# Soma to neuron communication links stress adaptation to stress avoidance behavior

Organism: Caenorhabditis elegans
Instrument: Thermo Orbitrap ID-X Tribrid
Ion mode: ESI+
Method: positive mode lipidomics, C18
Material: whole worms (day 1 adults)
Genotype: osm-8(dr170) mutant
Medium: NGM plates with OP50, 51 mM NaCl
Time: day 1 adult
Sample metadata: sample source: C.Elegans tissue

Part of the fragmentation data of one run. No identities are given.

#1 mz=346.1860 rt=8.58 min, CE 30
[60.931,70];[88.112,100];[113.060,67];[144.068,68];[258.765,73];[269.920,71]

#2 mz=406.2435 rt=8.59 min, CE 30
[88.112,100];[98.864,67];[104.346,67];[159.678,63]

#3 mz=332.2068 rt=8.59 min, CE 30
[70.917,37];[88.112,100];[97.065,60];[169.085,60]

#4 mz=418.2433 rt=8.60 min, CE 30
[59.060,61];[74.096,52];[88.112,100];[103.058,40];[257.743,45]

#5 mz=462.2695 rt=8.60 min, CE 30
[57.147,37];[88.112,100];[102.127,55];[110.284,42];[437.016,48]

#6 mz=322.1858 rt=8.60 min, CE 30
[61.827,86];[63.532,98];[100.465,99];[117.502,98];[140.734,83];[292.542,100]

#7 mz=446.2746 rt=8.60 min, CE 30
[59.060,34];[72.072,30];[88.112,100];[97.064,31];[102.128,47];[106.856,31];[123.080,37]

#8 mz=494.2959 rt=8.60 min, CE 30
[59.060,100];[87.999,83];[148.827,98];[173.896,96];[183.967,93]

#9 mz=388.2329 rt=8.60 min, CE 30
[74.096,21];[88.112,100];[102.128,20];[234.153,16]

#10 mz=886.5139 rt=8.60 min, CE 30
[111.044,4];[119.085,100];[129.055,3];[133.065,7];[135.081,11];[167.854,2];[184.072,5];[427.251,71];[428.252,3]

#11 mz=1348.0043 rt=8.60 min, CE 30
[184.073,100];[251.938,10];[556.930,10];[750.713,10]

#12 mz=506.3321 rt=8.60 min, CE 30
[56.515,35];[61.970,33];[62.768,40];[80.806,36];[88.112,100];[125.186,35];[151.077,39]

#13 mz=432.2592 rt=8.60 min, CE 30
[52.577,34];[58.466,37];[59.060,54];[62.492,35];[88.112,100]

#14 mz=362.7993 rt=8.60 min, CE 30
[59.060,33];[97.065,49];[99.044,44];[102.091,100];[123.116,48];[128.079,29];[240.289,34];[283.265,43];[340.322,67]

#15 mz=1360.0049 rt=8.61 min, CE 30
[184.073,100];[201.350,12];[235.181,12];[272.446,13]

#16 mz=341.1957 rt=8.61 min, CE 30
[50.926,84];[123.081,100];[177.957,87];[266.315,83]

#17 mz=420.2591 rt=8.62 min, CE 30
[59.060,92];[74.096,58];[86.974,50];[88.112,63];[99.044,100];[113.060,69]

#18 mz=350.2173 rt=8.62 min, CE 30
[68.455,97];[117.718,79];[148.548,100];[187.799,90];[240.598,81];[309.471,94]

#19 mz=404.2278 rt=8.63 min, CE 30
[88.112,100];[107.015,29];[184.877,29];[276.761,28]

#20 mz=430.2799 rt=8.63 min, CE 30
[83.984,34];[88.112,100];[115.110,33];[251.141,34];[366.213,34];[374.075,34]

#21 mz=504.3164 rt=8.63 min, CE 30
[55.509,48];[59.061,51];[72.252,40];[88.112,100];[88.185,43];[102.128,54];[103.556,39];[328.605,32]

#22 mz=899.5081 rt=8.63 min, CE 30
[102.092,70];[119.085,93];[130.032,50];[157.044,55];[184.074,100];[202.108,96];[338.791,62];[427.253,55];[761.853,56];[803.415,60]

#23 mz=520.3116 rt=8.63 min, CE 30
[59.060,68];[61.903,72];[88.112,100];[198.030,59]

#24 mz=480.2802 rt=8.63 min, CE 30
[88.112,100];[139.993,60];[256.912,56];[275.496,57]

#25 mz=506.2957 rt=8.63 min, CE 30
[82.327,40];[88.112,100];[130.298,30];[143.114,34]

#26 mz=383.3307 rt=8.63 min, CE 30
[85.377,23];[101.222,25];[126.157,22];[193.315,24];[383.329,100]

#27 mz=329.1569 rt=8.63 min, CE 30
[98.858,95];[141.996,95];[160.933,84];[164.146,86];[311.245,100]

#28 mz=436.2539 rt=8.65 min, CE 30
[71.085,20];[136.157,10];[149.023,100];[167.034,16];[183.967,9];[411.775,11];[422.666,9]

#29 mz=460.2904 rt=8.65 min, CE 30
[88.112,100];[119.086,64];[159.066,87];[174.880,33];[383.317,39];[405.921,34]

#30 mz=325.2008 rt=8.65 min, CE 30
[50.901,88];[62.044,66];[123.080,100];[133.071,69]

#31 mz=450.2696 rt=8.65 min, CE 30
[88.112,100];[148.984,27];[149.850,28];[251.105,28]

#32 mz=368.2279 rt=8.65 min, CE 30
[102.128,100];[175.932,100];[235.250,86];[288.219,95]

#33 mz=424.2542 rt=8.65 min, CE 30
[57.258,96];[59.149,100];[59.755,89];[74.725,76];[83.319,81];[160.708,77];[163.750,90];[169.085,85];[169.196,86];[334.553,85]

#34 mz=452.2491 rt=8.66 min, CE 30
[55.038,81];[88.113,98];[133.086,100];[150.057,71];[206.817,78];[338.885,76]

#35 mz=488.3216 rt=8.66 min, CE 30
[51.966,33];[88.112,100];[102.127,40];[112.928,32];[173.794,31];[322.243,33]

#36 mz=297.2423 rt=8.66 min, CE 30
[53.597,91];[100.208,77];[122.709,80];[191.367,100];[265.390,73];[287.108,78]

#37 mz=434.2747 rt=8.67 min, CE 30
[59.060,65];[74.096,84];[88.112,100];[123.080,48]

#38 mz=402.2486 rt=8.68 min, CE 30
[63.293,30];[88.112,100];[99.994,26];[102.128,41]

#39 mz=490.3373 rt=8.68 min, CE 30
[59.060,68];[62.089,32];[69.884,30];[79.946,31];[88.112,100];[97.065,35]

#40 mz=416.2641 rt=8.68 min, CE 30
[88.112,100];[119.085,35];[123.861,37];[246.126,32]

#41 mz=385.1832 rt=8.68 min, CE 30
[88.112,71];[97.065,68];[107.972,54];[109.065,100];[185.022,60];[237.982,56]

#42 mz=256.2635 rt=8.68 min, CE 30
[79.674,16];[110.198,20];[119.024,17];[157.415,19];[183.689,18];[256.263,100]

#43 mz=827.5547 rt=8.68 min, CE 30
[102.055,16];[184.074,100];[226.094,13];[327.288,31];[611.508,41]

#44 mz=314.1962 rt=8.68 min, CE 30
[51.939,60];[56.994,66];[88.112,100];[196.176,63];[208.798,62]

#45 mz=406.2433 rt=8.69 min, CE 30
[76.450,54];[88.112,100];[112.478,51];[169.767,49]

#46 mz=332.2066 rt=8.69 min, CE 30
[55.005,75];[88.112,98];[101.059,87];[329.748,100]

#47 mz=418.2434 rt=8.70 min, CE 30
[74.097,38];[88.112,100];[95.047,37];[102.127,39];[136.016,36];[169.085,41];[196.249,34];[228.188,34];[228.753,33]

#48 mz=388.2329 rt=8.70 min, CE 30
[50.828,13];[52.901,15];[60.596,14];[73.765,16];[75.695,14];[86.710,15];[88.112,100];[106.421,15];[367.089,16]

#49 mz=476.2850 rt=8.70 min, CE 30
[59.060,56];[78.982,56];[88.112,100];[102.128,73];[288.166,51]

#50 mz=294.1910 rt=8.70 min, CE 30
[56.889,97];[100.286,93];[130.956,100]

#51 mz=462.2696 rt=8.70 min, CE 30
[60.931,36];[88.112,100];[102.128,70];[126.031,35];[155.956,35];[157.087,34];[328.689,34]

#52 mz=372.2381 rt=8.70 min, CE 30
[68.980,40];[87.188,33];[88.112,100];[92.708,32];[214.620,32];[326.596,35]

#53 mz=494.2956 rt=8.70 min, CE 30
[56.952,77];[73.230,81];[77.585,72];[99.044,100];[161.198,74]

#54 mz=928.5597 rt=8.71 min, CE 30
[295.595,87];[323.471,88];[378.035,100]

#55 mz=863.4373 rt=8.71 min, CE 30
[95.938,4];[143.979,3];[184.073,5];[192.085,3];[531.767,3];[545.403,4];[863.437,100]

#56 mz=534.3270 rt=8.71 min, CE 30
[59.060,100];[88.112,78];[103.941,72];[133.973,61];[345.356,60];[397.455,66];[442.235,58]

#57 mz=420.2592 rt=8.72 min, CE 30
[53.461,80];[59.060,98];[113.059,96];[123.080,100];[156.241,92];[235.318,96]

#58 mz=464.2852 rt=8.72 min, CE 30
[74.096,86];[88.112,88];[97.065,100];[166.967,81]

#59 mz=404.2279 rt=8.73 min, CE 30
[55.893,25];[88.112,100];[99.044,29];[121.101,26]

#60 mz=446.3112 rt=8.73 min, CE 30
[88.112,100];[102.128,29];[167.201,25];[284.971,27]

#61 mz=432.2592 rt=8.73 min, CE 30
[53.005,19];[65.056,17];[88.112,100];[102.128,20]

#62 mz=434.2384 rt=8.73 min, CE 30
[59.060,50];[74.096,79];[88.112,100];[113.060,43];[177.150,46];[187.873,38];[273.720,38];[425.477,34]

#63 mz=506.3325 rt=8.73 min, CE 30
[55.917,32];[83.073,40];[83.891,35];[88.112,100];[97.065,33];[103.001,32];[371.125,35]

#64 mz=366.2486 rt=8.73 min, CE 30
[58.113,83];[81.728,83];[122.422,100];[134.839,83]

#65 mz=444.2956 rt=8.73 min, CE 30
[69.057,62];[79.543,52];[88.112,100];[94.867,52];[129.723,53];[164.424,56];[180.382,57];[278.562,57]

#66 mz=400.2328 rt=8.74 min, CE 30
[82.087,28];[88.112,100];[102.128,42];[214.109,30]

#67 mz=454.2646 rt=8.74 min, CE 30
[84.959,65];[88.112,100];[125.918,77];[138.162,72];[398.842,80]

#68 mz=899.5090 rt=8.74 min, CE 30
[119.086,86];[146.982,75];[257.913,54];[281.729,64];[286.711,58];[631.472,100]

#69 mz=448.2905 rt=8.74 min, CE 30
[53.913,21];[88.112,100];[220.094,18];[251.970,19]

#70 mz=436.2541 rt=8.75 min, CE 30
[74.097,11];[149.023,100];[167.034,25];[254.138,11];[423.976,10]

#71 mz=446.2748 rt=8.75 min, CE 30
[55.860,22];[59.060,30];[88.112,100];[103.455,25];[108.791,23];[131.796,26]

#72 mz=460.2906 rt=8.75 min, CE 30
[88.112,100];[119.086,99];[159.066,68];[185.984,49];[363.958,50];[383.315,73]

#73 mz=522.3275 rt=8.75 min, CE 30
[57.753,90];[61.642,96];[104.539,100];[257.743,92];[338.220,88]

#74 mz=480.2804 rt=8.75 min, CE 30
[69.078,79];[88.112,100];[94.940,77];[171.162,78];[391.872,80]

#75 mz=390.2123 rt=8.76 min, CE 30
[71.086,15];[88.112,24];[116.998,9];[149.023,100]

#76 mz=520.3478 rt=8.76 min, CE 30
[65.073,46];[67.039,50];[88.112,100];[115.864,50];[126.007,57];[126.081,49]

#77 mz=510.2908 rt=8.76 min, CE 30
[83.014,82];[88.112,80];[196.970,95];[290.818,96];[342.366,100]

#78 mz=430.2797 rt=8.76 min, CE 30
[66.973,29];[88.112,100];[102.128,34];[135.373,23]

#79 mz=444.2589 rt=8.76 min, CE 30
[59.060,63];[88.112,100];[96.337,50];[172.446,52]

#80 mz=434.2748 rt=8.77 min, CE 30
[59.060,60];[60.081,45];[78.959,52];[88.112,100];[97.064,67];[211.927,50];[229.103,50]

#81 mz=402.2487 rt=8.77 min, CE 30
[68.943,45];[88.112,100];[102.127,94];[117.895,47]

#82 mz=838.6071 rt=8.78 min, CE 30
[89.476,4];[97.085,5];[100.629,6];[123.769,5];[165.276,4];[184.073,100];[669.180,5]

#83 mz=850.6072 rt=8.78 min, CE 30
[184.052,3];[184.073,100];[792.557,5]

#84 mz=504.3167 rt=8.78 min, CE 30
[88.112,100];[97.065,68];[113.061,47];[137.097,55]

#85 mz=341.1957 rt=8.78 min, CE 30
[50.529,88];[60.519,93];[64.433,86];[88.113,99];[144.783,89];[169.886,100];[199.038,85]

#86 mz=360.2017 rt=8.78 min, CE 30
[88.112,100]

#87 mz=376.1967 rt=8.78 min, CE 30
[88.112,100];[97.065,65];[116.864,49];[121.126,52];[123.080,59];[228.147,50];[245.762,54];[337.901,52]

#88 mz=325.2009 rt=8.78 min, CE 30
[53.516,56];[57.468,57];[71.365,56];[107.567,68];[121.101,100];[168.421,64];[181.342,56]

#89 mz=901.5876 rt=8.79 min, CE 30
[102.091,91];[123.117,64];[184.170,38];[202.107,100];[285.183,53];[385.271,47];[485.280,41]

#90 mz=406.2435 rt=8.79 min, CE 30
[54.006,78];[88.112,100];[274.087,78];[295.937,73]

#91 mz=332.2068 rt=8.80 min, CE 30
[101.060,94];[169.087,100];[188.224,87];[259.096,81];[317.972,84]

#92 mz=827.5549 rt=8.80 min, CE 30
[146.982,76];[184.073,64];[189.067,7];[623.504,16];[645.486,100];[769.481,22]

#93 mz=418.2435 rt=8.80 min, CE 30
[59.060,87];[67.975,77];[75.960,77];[88.112,100];[301.714,94]

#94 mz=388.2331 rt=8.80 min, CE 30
[88.112,100];[121.935,25];[137.129,24];[137.148,28]

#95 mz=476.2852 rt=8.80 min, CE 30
[67.698,75];[72.332,71];[129.933,70];[137.502,68];[272.216,100];[427.179,77]

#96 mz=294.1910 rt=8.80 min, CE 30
[51.452,98];[77.437,91];[85.664,97];[116.278,94];[171.065,97];[208.675,100];[212.073,96];[244.100,98]

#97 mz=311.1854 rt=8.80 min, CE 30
[123.080,100];[126.242,77];[139.604,80];[164.082,77];[250.039,81]

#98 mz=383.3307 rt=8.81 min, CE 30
[67.882,31];[68.014,31];[88.112,38];[95.085,33];[383.332,100]

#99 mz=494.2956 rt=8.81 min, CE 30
[90.919,89];[97.065,100];[292.887,100];[343.158,97]

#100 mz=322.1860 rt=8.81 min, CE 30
[53.692,96];[58.131,100];[90.222,92];[115.988,85];[123.860,97];[176.706,86];[178.289,97];[198.614,90]

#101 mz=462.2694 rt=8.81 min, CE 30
[59.060,93];[81.883,61];[88.112,100];[98.854,69];[138.841,73];[151.056,68];[308.867,64]

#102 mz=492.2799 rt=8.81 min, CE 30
[71.902,56];[88.112,100];[97.065,62];[101.060,74];[102.127,92];[334.352,78]

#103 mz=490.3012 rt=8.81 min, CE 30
[64.902,74];[88.112,100];[140.882,91];[162.118,73]

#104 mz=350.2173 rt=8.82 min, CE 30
[50.283,82];[53.210,87];[63.376,87];[79.977,83];[167.008,81];[184.443,100];[215.346,78];[247.775,72]

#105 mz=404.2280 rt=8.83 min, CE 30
[68.236,56];[88.112,100];[122.521,55];[187.275,59];[274.575,61];[318.933,52];[375.397,62]

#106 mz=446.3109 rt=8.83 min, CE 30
[88.112,100];[90.093,50];[192.804,44];[246.987,58];[409.307,45]

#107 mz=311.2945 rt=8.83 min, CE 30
[80.032,76];[95.086,100];[133.111,72];[141.051,77];[193.904,74];[297.730,71]

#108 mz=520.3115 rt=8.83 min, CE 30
[71.479,91];[153.919,89];[165.732,100]

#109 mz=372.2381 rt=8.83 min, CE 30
[53.178,65];[58.888,65];[61.321,70];[88.112,100];[98.168,71];[117.241,79];[139.860,72]

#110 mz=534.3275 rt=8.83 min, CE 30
[69.230,77];[110.600,79];[145.919,74];[183.056,100];[210.774,74];[323.539,92]

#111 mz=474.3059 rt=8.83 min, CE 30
[85.458,86];[88.112,100];[89.115,69];[89.846,74];[90.490,76];[123.477,83];[235.469,96]

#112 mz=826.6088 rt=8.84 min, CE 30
[101.078,7];[176.002,6];[184.073,100];[302.239,7];[474.831,7];[500.841,7]

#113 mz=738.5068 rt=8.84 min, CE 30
[112.982,18];[142.906,17];[251.842,17];[277.775,18];[597.485,100]

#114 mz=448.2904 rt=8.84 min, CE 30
[50.761,35];[88.112,100];[95.020,44];[95.571,44];[100.431,35];[105.548,41];[162.180,43]

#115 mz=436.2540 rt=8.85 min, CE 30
[68.993,31];[86.944,27];[149.023,100];[167.035,37];[295.186,30];[403.237,37]

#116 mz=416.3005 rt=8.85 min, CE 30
[57.964,48];[88.112,67];[152.175,47];[217.260,51];[341.180,100]

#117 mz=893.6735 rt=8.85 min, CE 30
[99.515,51];[175.166,51];[184.074,100];[227.868,58];[358.623,58]

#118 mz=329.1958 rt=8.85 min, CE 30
[51.457,89];[52.188,90];[94.644,92];[98.525,90];[162.383,92];[264.150,100]
